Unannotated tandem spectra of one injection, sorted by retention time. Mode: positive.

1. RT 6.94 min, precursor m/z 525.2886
84.0776 83
90.9759 98
91.0536 69
135.0813 63
149.1337 70
172.0975 90
185.1713 62
204.0302 64
204.0558 74
211.0921 70
223.1492 76
235.1488 72
255.1254 63
269.1595 71
273.2515 64
285.1516 64
297.1785 101
309.1766 120
313.2138 65
347.1851 73
354.2144 71
376.2054 69
382.6833 76
401.3769 75
420.8220 65
427.1621 62
447.2695 68
525.2885 999

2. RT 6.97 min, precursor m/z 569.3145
84.8907 125
119.0893 91
146.0715 86
148.0603 95
154.9424 105
173.9874 99
197.0931 99
218.1245 88
240.1129 98
246.1007 89
270.0375 89
302.1508 106
318.0201 115
326.1752 96
330.1542 93
331.0904 102
337.0998 156
338.1554 110
353.1902 91
365.1298 123
366.1299 91
372.1140 86
382.0342 89
400.2467 89
414.1975 89
515.3127 140
545.4556 102
569.3142 999

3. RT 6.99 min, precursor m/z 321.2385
81.0308 93
107.0352 102
112.0741 96
126.9863 102
145.0691 96
153.9765 103
187.1703 96
189.0323 100
211.1682 96
215.0318 273
215.9870 95
216.0889 106
224.0921 105
227.9854 100
229.9998 195
234.0377 99
245.9955 250
248.0115 172
256.2157 114
260.0096 544
260.9991 157
278.0225 533
286.2201 110
290.0213 331
291.0250 117
308.0322 999
308.1127 97
319.1323 114

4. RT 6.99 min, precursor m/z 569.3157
110.1005 92
123.0811 81
129.0691 124
132.0970 97
141.0865 80
172.0947 111
184.0723 122
194.0890 80
200.9979 80
212.0869 130
224.1338 96
240.0760 93
243.2309 99
248.1381 85
255.1255 80
267.0506 89
286.1730 88
290.9239 82
291.2359 82
328.2249 92
329.2000 108
339.2018 81
366.1529 97
367.2225 85
383.2047 84
544.9824 81
567.3469 101
569.3138 999

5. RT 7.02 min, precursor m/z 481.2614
84.0868 67
111.0411 55
125.1295 132
132.0513 66
140.0661 60
158.0854 130
159.0797 62
163.0732 55
168.0788 54
170.0301 54
172.0946 55
184.2124 57
199.0946 54
210.0251 54
212.1304 71
220.0872 62
223.1262 53
240.1223 54
258.0933 54
268.0163 51
273.0217 52
299.2315 52
301.0808 62
346.2008 59
353.6935 56
473.1645 58
479.2648 68
481.2628 999

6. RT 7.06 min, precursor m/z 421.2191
110.0859 62
115.0503 65
134.9036 58
138.1343 54
147.0125 52
148.9810 55
156.0828 72
157.0230 55
161.0993 54
180.9918 55
193.0436 54
193.1320 58
216.1884 61
226.0665 55
228.9688 55
230.1615 56
236.9509 66
239.1315 67
240.0824 69
240.1377 55
241.1251 54
246.9998 61
292.1085 54
311.1349 56
349.2034 107
357.1826 56
361.0059 55
421.2181 999

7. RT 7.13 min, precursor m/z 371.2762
90.9494 111
93.0888 114
95.0844 197
125.0939 105
143.0031 123
145.9948 121
180.9891 121
212.0522 111
243.0481 139
243.1100 116
244.1712 126
263.2474 119
271.0349 125
271.1985 118
277.1427 144
284.0853 147
286.8864 107
289.0205 135
297.0999 114
301.1387 126
307.0284 158
314.0905 107
325.8667 114
333.2207 121
334.2593 114
360.2508 133
369.3298 107
371.2770 999

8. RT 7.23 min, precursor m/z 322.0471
123.1231 73
126.0340 83
145.0645 77
164.9878 72
167.0573 77
171.0114 93
172.0933 73
186.0100 141
194.1086 73
197.9715 94
201.0238 116
210.1145 75
215.9902 99
216.0225 130
227.9820 190
230.0006 82
245.1508 75
245.9941 185
248.0162 158
251.1334 133
257.2320 84
260.0109 322
278.0217 460
278.1930 77
290.0208 269
291.0248 76
308.0310 999
322.0509 258

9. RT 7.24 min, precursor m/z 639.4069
121.1044 150
170.0898 98
172.0952 168
175.1117 103
180.0945 123
197.1697 103
209.1015 106
211.1473 108
245.1851 108
269.0099 103
271.1497 95
275.0192 92
301.1399 157
330.0211 111
359.2256 106
361.2461 131
365.1230 149
373.2354 119
391.0585 100
406.2529 112
411.0244 95
413.2722 100
457.6673 106
460.8153 105
473.1606 105
508.8098 103
636.5223 93
639.4098 999

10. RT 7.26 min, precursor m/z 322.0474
73.9083 115
84.9641 109
107.0846 109
123.0459 117
133.0997 118
135.1131 117
153.9792 150
170.1054 112
185.1337 114
187.1450 175
194.9764 110
200.7981 109
205.1622 120
208.1368 114
227.9845 202
229.9993 223
230.9890 122
245.1820 133
245.9965 328
248.0091 365
260.0116 652
278.0205 661
279.0590 148
290.0211 878
291.0221 133
308.0327 999
309.0303 133
322.0482 540

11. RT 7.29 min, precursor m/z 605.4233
122.0777 79
172.1007 61
173.1235 60
211.0954 60
226.9492 70
254.7957 60
266.7424 66
283.1684 55
301.1387 58
308.2422 58
318.2404 57
326.2204 56
327.2273 131
328.2308 89
329.2452 76
338.1377 59
425.6933 65
430.3239 56
451.2687 70
477.1253 58
485.3406 63
502.2177 58
507.3309 75
509.2584 59
525.3439 56
550.7945 63
556.2943 61
605.4252 999

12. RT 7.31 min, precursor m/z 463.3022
83.0148 46
109.0269 48
118.0871 58
130.0851 46
142.0658 48
151.1653 49
157.0197 54
171.0737 55
172.0997 84
186.0866 68
201.1446 46
240.0946 57
285.1385 49
296.1962 53
303.0121 51
307.2238 49
339.3192 51
344.2177 46
353.1929 54
355.0800 76
375.1617 46
392.1834 52
394.0397 52
394.2094 60
396.8066 48
397.1122 78
417.1549 54
463.3030 999

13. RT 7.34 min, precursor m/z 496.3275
88.0497 58
90.9759 70
123.1164 59
129.1053 65
145.1626 56
158.0759 67
159.8578 66
175.1116 63
175.1326 67
189.9765 56
195.9851 60
211.1414 57
219.1004 60
239.0362 64
250.0771 57
250.1064 68
257.1011 56
262.1441 87
266.9727 56
313.1911 71
313.2126 81
322.1685 80
327.0412 63
385.3520 58
390.2489 59
473.5582 59
494.2821 87
496.3280 999

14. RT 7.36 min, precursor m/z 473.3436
116.0696 42
117.0913 36
141.0701 36
151.0749 42
158.9970 36
172.0961 69
173.1338 198
181.0828 42
185.1280 40
190.1437 38
192.1802 36
195.0179 42
212.9767 40
221.9915 45
236.1698 42
240.0885 39
249.1116 84
282.1856 42
303.3478 39
345.1772 49
345.2474 44
346.0049 36
374.9923 35
375.1848 45
414.2628 55
415.2688 40
417.3006 50
473.3449 999

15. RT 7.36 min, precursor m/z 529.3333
87.0620 77
109.9234 57
131.0823 58
158.0836 110
171.1180 59
172.0986 110
173.1025 57
174.0426 67
176.1021 62
182.0873 61
186.9991 74
198.9909 61
247.2029 62
254.0935 78
260.1893 68
301.1423 100
318.9995 62
339.1434 68
375.2464 58
379.1881 62
380.1913 62
410.9034 68
468.2999 57
469.3242 58
470.2376 66
526.2872 204
527.3891 69
529.3331 999

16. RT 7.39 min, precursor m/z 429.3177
113.0569 64
131.0550 86
135.1171 66
143.0056 70
150.1332 63
158.0834 124
158.9619 103
181.0881 86
188.9941 62
207.0283 67
213.0811 79
218.0776 69
228.9387 76
231.9200 80
242.0479 65
244.9515 63
261.1342 90
311.2893 125
315.2825 73
336.2029 118
352.9089 65
353.1106 64
359.2216 74
371.1679 135
372.1779 78
384.2523 73
413.1103 89
429.3174 999

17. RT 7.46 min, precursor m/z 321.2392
84.9585 152
95.0903 107
101.0104 109
112.0847 191
119.0893 117
129.0726 159
153.9840 114
167.0124 144
183.1121 169
186.0054 154
188.9805 126
212.9505 143
215.0375 204
215.9856 118
227.9861 292
229.1584 122
229.9983 178
233.0930 110
245.9964 452
248.0109 130
257.1202 112
260.0112 652
260.9974 232
278.0223 649
290.0206 448
291.0280 196
308.0299 999
321.2409 159

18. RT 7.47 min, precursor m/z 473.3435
110.0693 47
111.0600 64
151.1189 41
167.0675 40
172.0931 133
174.0059 42
181.0935 42
182.1060 42
198.1337 45
200.2518 43
203.1030 43
207.0083 42
225.0633 48
227.0718 40
236.1866 42
258.8987 44
291.2021 44
295.0273 42
299.6924 44
311.1209 40
311.2927 40
331.1743 40
339.2239 45
340.2314 40
412.9972 39
431.1527 54
470.2935 45
473.3435 999

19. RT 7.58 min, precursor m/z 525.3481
109.1037 29
114.0334 33
117.0904 50
149.0295 32
157.1201 31
171.1101 26
172.0657 32
172.1272 46
196.9773 27
203.0218 28
223.0074 27
227.0838 29
249.1099 29
254.0961 45
293.8914 28
295.1195 28
300.8808 33
322.1314 29
330.0606 32
343.2156 29
369.0648 28
371.2381 28
387.2233 32
389.2527 68
390.2498 27
409.8281 35
439.8474 27
525.3477 999

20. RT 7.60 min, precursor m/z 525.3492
87.9527 36
95.0845 39
109.0996 35
123.1156 57
137.0990 36
159.0846 37
172.0958 59
172.1154 94
184.0939 37
184.8891 35
186.1225 36
195.1485 38
261.1908 41
282.0155 48
301.1446 45
319.7350 38
331.2296 38
343.2227 35
351.9240 38
358.0135 45
371.1721 36
373.9654 36
433.8193 40
456.7959 36
463.9398 37
481.3156 37
522.3319 43
525.3502 999

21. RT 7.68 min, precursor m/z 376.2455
87.0435 84
101.0564 90
109.1017 128
123.0415 91
133.1043 93
136.1102 173
139.0869 104
143.0874 230
164.1056 114
172.0997 97
182.1126 100
186.1114 87
188.0772 105
197.1278 84
203.0975 107
204.0978 108
217.0662 80
237.0398 80
245.1159 81
259.1740 83
264.1242 122
265.1203 94
286.9911 93
289.1571 93
308.1540 84
316.2260 181
361.3121 83
376.2433 999

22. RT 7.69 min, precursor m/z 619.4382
125.9926 70
131.9920 58
168.0042 57
206.9684 90
208.9668 55
227.9955 57
268.9210 55
289.9410 132
291.9482 73
301.1383 114
309.9571 55
329.9557 55
331.9538 101
351.9590 125
373.9693 86
393.9684 185
413.9763 84
415.9723 87
455.9886 121
456.9911 110
457.9843 85
475.9973 246
477.9900 299
540.0053 999
541.0095 148
558.0154 290
617.1775 63
619.4371 784

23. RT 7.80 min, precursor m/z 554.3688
93.0717 38
123.1165 34
133.0693 37
172.0976 47
189.0134 38
189.1337 38
216.1364 52
224.9860 36
234.1523 65
240.0886 39
244.1358 49
249.1634 36
261.0334 36
262.1449 37
274.1727 51
324.1469 35
327.2327 51
329.2436 44
341.2003 37
364.3222 35
390.2700 39
470.3327 35
479.1246 36
488.3449 47
505.3249 50
507.3402 43
529.3574 41
554.3691 999

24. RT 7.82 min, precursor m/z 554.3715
79.0074 28
83.0855 40
95.0865 32
115.9605 26
117.0873 25
133.0903 31
172.1025 44
173.1366 32
207.1355 27
215.0608 31
223.1026 27
262.1458 25
266.2167 28
331.2100 41
332.2161 29
385.1830 27
389.2517 83
408.9919 27
440.2261 26
447.2993 43
471.1694 28
498.9311 26
505.3392 55
534.5001 28
540.6158 33
551.4988 27
552.3270 42
554.3712 999

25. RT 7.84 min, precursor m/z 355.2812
79.0569 116
97.0445 90
100.0756 91
101.0444 96
107.0785 90
109.1038 96
111.9858 138
114.0717 99
117.0698 91
121.0695 97
135.1185 120
147.0877 103
148.0840 97
156.8089 120
157.1078 91
165.1641 91
173.0790 105
184.8906 90
191.1236 90
221.1118 94
237.0490 93
251.0307 114
257.2256 93
295.2430 155
307.1404 90
309.2201 90
310.3432 141
355.2801 999

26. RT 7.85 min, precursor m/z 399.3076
94.0677 63
118.9658 56
121.0629 57
121.1001 59
123.9981 60
130.9959 60
131.9715 51
135.0446 53
149.0272 52
150.1285 50
165.0925 63
184.8904 53
185.0147 64
190.9752 55
198.8648 71
212.0524 52
221.1207 57
252.0339 58
261.7693 54
285.1097 52
286.1162 56
298.0569 56
309.0768 56
317.1632 57
324.0252 53
334.1688 51
397.2373 105
399.3064 999

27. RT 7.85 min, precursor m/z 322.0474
107.0846 113
108.0164 89
109.1017 107
127.0156 97
139.0353 95
153.9826 145
161.1322 158
171.9902 92
173.1287 155
176.1100 172
184.8942 92
199.2322 87
201.0174 87
215.0296 97
227.9879 219
230.0032 238
232.1442 92
245.9955 387
248.0143 233
260.0099 669
261.0109 103
278.0222 845
290.0214 739
296.1929 90
303.1022 89
308.0322 999
309.0342 137
322.0496 371

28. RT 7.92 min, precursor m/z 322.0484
107.0868 115
140.0239 119
146.0526 129
153.9802 120
155.0541 114
158.1036 159
172.0934 125
176.0547 119
186.0098 182
191.1374 112
210.1136 134
215.0357 246
227.9846 248
230.0020 281
232.2957 115
233.0435 114
245.9966 268
247.0000 192
248.0118 149
248.0414 119
260.0117 738
276.8611 122
278.0221 999
279.0226 135
290.0195 691
291.0226 115
308.0323 917
322.0481 536

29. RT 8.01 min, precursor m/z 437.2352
116.0676 61
122.0580 60
130.0875 70
136.0792 104
173.0164 60
173.0922 55
181.1017 64
184.8891 88
195.1042 59
203.0409 75
203.0664 67
213.1173 70
233.1266 62
240.0856 78
245.1728 57
251.0686 57
253.1074 59
287.1125 59
290.8871 66
314.1594 61
320.0765 59
326.2154 73
371.7931 56
372.1956 62
402.2185 62
415.8019 57
419.3114 67
437.2360 999

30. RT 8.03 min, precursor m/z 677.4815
72.8797 55
158.0836 49
158.9620 53
172.0986 55
184.8931 70
185.8919 66
226.9552 46
259.0781 66
324.9100 47
331.1561 55
351.1452 50
357.1304 49
361.2707 57
365.2297 47
366.9260 47
377.1320 57
389.1859 54
415.2548 51
426.2390 61
486.3425 48
512.2548 49
549.8759 48
615.3968 85
648.4182 49
672.8183 51
674.3867 55
674.4209 47
677.4806 999

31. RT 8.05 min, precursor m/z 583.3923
89.0574 44
133.0814 24
158.0886 24
172.9719 25
184.8879 62
187.0618 32
243.1476 25
254.0959 60
254.1394 28
265.1573 24
272.0737 26
283.2630 24
307.2276 27
327.2070 26
329.3103 31
349.2853 25
364.1934 25
381.8291 28
389.2552 53
390.2445 28
447.1863 26
447.2982 32
447.3503 27
482.1973 26
505.3399 71
516.8587 26
525.2798 28
583.3914 999

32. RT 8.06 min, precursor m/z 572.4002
117.0908 394
157.1192 230
162.1128 205
182.0741 305
182.0928 177
184.8876 297
186.1251 190
256.1620 207
270.0903 184
291.2805 179
313.1972 353
331.2097 584
346.7874 169
371.2332 366
389.2515 999
429.2786 197
429.3308 184
447.2918 853
448.2988 369
503.3177 251
505.3351 704
512.3613 187
546.3810 177
561.3562 341
563.3754 448
564.3627 271
569.3164 525
570.3187 761

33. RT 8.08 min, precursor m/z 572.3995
108.0875 257
117.0907 504
166.1236 141
175.0381 143
175.1339 157
176.1365 169
255.1617 261
271.1453 143
301.1433 179
313.1945 474
331.2082 414
371.2372 245
388.2375 161
389.2495 718
390.2603 539
447.2962 999
448.3331 161
487.3205 237
503.3240 167
505.3347 915
506.3451 171
545.3564 155
562.3589 241
563.3813 428
569.3106 971
569.3643 215
570.3130 529
570.3902 157

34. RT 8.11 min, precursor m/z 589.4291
90.9780 51
133.0814 39
158.9671 35
184.8864 50
193.0881 40
197.0470 38
209.0269 35
245.1105 39
250.0460 35
251.0560 54
252.8766 40
256.9708 44
291.9424 44
293.2243 42
305.2032 36
344.2069 37
351.2906 44
353.2680 35
378.1519 35
388.8606 40
389.2723 38
389.6920 39
411.3604 65
411.4278 57
427.0233 39
444.7977 37
469.0578 39
589.4266 999

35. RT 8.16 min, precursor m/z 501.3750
83.0511 30
142.1324 18
151.0751 18
158.9646 17
165.0929 18
168.0275 21
170.0486 18
177.0903 18
184.1399 18
191.0468 21
195.0710 34
211.0898 18
218.1250 17
229.0986 17
231.2114 19
255.1070 18
277.2180 18
283.2503 18
286.9577 23
287.0655 17
292.1430 20
343.1421 18
356.1658 18
367.2423 19
368.8020 18
457.2469 17
498.3567 22
501.3765 999

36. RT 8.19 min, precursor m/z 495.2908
89.0590 139
93.9984 182
105.0681 152
122.0690 139
139.0721 353
144.1037 147
147.0441 134
161.0945 139
167.0695 156
183.0646 306
185.0784 457
186.0887 137
193.0826 141
233.1335 130
233.1847 134
251.2324 137
252.0933 173
253.1928 202
279.1621 150
282.1223 143
283.1838 141
323.1422 182
355.1723 152
359.0077 147
421.2390 154
435.2719 243
493.2748 306
495.2898 999

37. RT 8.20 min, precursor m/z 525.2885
129.0979 71
133.0837 56
136.0653 60
156.1029 67
158.0261 66
158.0761 55
161.9812 63
166.0185 81
172.0938 98
173.1027 60
184.8822 60
199.8641 70
209.8785 59
238.8952 59
300.9502 61
301.2123 61
330.1585 61
347.1636 58
359.1845 56
411.1980 78
443.7880 64
457.1065 58
488.8857 59
491.2179 61
522.3621 67
523.3244 81
523.3854 113
525.2893 999

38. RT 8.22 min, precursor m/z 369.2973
87.0379 69
95.0854 88
109.1038 81
135.1139 61
136.9173 65
151.1654 59
153.0827 64
158.9946 75
161.1726 110
180.0972 69
196.1411 81
197.0746 70
199.1873 69
202.8936 76
205.2021 59
213.1277 65
216.1740 77
230.1918 69
236.1073 87
242.1660 65
250.0993 62
253.1389 61
267.1873 76
291.2295 63
301.2087 81
309.2761 59
345.1589 75
369.2967 999

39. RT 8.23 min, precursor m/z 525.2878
84.0759 85
128.1180 72
129.0512 72
154.0557 75
184.8888 172
201.0151 78
203.0352 88
210.0785 66
210.1117 83
220.9375 83
234.1961 74
238.0631 84
249.1101 66
251.1630 85
254.1030 123
262.0010 72
322.2066 68
328.0848 70
334.1252 68
341.2114 71
387.3019 70
391.2709 72
401.3537 73
480.1695 66
481.9745 70
523.3245 324
523.5503 81
525.2877 999

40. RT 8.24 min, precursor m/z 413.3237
68.0415 71
98.0596 61
103.0526 69
137.0642 71
140.0663 67
146.9983 90
148.1187 64
154.1125 68
162.8984 65
167.0832 73
172.0962 105
189.0436 72
191.0605 82
201.0574 69
202.1073 85
245.0639 76
254.9355 72
296.2973 71
302.1480 71
316.2968 69
326.0826 138
327.0763 179
343.2119 63
365.2488 71
367.1965 88
369.1188 127
411.3553 86
413.3224 999

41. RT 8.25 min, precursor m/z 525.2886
147.1188 61
167.0087 61
174.1032 57
183.0006 55
193.1378 53
194.9626 53
198.0752 54
219.8988 52
238.1048 51
240.0887 54
245.1012 61
249.1205 52
250.1089 55
257.9532 55
301.1364 54
309.1190 50
309.2203 64
313.3482 52
359.1053 54
373.0244 51
381.3282 53
387.2434 53
401.2742 51
413.2644 58
446.7661 56
523.2687 65
523.3184 167
525.2875 999

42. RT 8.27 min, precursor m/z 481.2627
114.9716 60
139.1175 70
170.0797 70
172.0987 53
186.9070 54
198.0809 63
205.0343 60
210.0427 60
218.1133 59
261.2296 60
270.0121 53
277.8121 52
281.7989 61
283.2547 80
284.8101 52
292.9760 58
340.1587 58
345.2294 56
354.9964 55
381.9769 68
391.1101 71
404.9381 58
419.1081 52
440.8200 54
449.2823 59
479.2464 68
479.2862 102
481.2614 999

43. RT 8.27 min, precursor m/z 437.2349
48.8992 92
97.0309 89
130.0831 118
139.1081 84
142.9915 84
164.9216 130
169.0831 87
172.0321 93
184.8881 101
186.0086 95
196.9969 83
198.0865 90
215.0650 95
220.8963 90
240.8934 103
256.0985 92
264.1259 86
268.0461 90
279.9532 116
298.1053 84
326.2012 87
327.2216 86
332.3004 103
354.3076 106
369.2182 92
402.2705 101
413.7456 90
437.2359 999

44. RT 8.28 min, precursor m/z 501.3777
99.0800 82
103.0364 94
119.0829 96
151.0751 91
162.9146 84
165.0902 78
169.0540 83
177.1194 74
179.0665 93
184.8914 174
193.0854 112
195.0599 117
195.1126 93
195.1459 80
197.0798 112
223.0624 97
235.1525 83
263.1060 72
276.1184 74
297.1393 87
348.8696 83
377.9047 88
393.1609 82
410.1066 82
470.5488 76
498.3653 72
499.3274 77
501.3749 999

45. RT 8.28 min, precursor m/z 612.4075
117.0936 33
124.0735 38
144.0083 33
158.0287 37
164.0741 46
164.9165 36
172.1077 34
177.1300 45
184.8903 57
186.8880 33
191.1787 35
200.0919 40
202.8992 39
246.2198 33
261.1272 50
284.8140 52
310.8795 34
315.2090 33
333.2686 35
340.2161 48
341.2484 38
400.1602 47
431.0957 36
506.3204 32
513.3738 54
514.4373 34
543.3328 35
612.4102 999

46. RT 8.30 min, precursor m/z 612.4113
87.0436 27
117.0484 20
117.0721 21
117.0903 44
153.1246 21
201.1759 21
206.1401 22
299.0601 19
313.1972 23
332.2097 20
375.3278 21
379.2429 19
389.2509 51
396.0790 19
429.2816 24
447.2883 42
448.2884 20
467.0453 20
487.3111 22
505.3292 23
513.3690 31
515.3781 23
529.1783 21
551.3434 26
557.1745 27
572.0831 20
604.3276 21
612.4133 999

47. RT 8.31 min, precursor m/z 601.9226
101.0573 105
117.0895 76
149.0594 109
158.1287 69
163.1118 321
164.1147 65
175.1324 100
205.1251 71
219.1720 162
267.1237 999
268.1293 148
269.1217 74
313.2002 100
314.2027 69
323.1846 750
324.1896 163
331.2083 114
371.2371 86
389.2525 253
415.1779 289
431.2484 66
433.1891 89
447.2910 361
448.2954 75
471.2365 186
503.3120 64
505.3368 220
527.3024 144

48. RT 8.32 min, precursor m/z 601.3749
107.0483 305
108.0579 169
117.0915 348
121.0621 119
149.0630 193
150.0597 115
161.0795 185
163.1121 592
164.1190 173
175.1301 150
219.1764 235
267.1218 999
268.1252 179
313.1979 122
323.1879 978
324.1867 223
331.2096 275
389.2475 634
415.1758 186
416.1840 150
429.2755 152
447.2964 538
448.2967 193
471.2371 262
505.3329 353
506.3385 133
527.3023 155
563.3787 172

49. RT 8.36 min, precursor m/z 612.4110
71.9140 15
81.0686 18
117.0935 19
140.0780 15
146.9091 24
149.1462 21
151.0775 16
175.1276 18
179.0318 16
184.0940 17
222.9454 16
233.0751 18
261.1299 25
267.1225 16
329.1765 16
331.2059 38
371.2435 29
389.2518 21
412.2669 17
447.2909 18
513.3718 27
514.3677 23
516.3799 16
551.3734 17
554.9967 17
557.1507 17
610.0534 19
612.4124 999

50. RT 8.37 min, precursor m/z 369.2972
86.0966 46
95.0904 41
97.9356 43
100.0717 46
105.0682 62
108.0909 53
128.0303 43
135.1147 45
136.1279 41
145.1017 43
158.9696 43
159.1137 56
161.0894 45
162.1407 40
168.9874 50
171.1129 39
173.1367 69
175.1197 46
184.8862 44
214.1272 43
219.1772 60
225.1292 51
263.1543 42
263.2413 44
303.1266 44
331.3120 41
347.1710 46
369.2961 999

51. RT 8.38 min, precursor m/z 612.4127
115.0760 20
117.0864 31
157.0965 20
159.0648 17
162.9998 20
186.1196 17
233.0781 18
250.9993 24
268.1110 18
276.1248 18
301.1364 18
331.2116 26
333.9582 18
335.2527 23
338.2146 17
348.3906 18
353.2867 17
389.2476 38
429.3006 25
447.2991 31
448.2932 17
486.7169 18
505.3340 19
557.2185 17
563.3763 18
609.4888 17
610.4117 17
612.4117 999

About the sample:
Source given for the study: environmental samples
MS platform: maXis
Preparation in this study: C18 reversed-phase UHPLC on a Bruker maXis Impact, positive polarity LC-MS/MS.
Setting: cave
Material: bacterial isolate
Project: Cave Bacteria Metabolic Profiling
Repository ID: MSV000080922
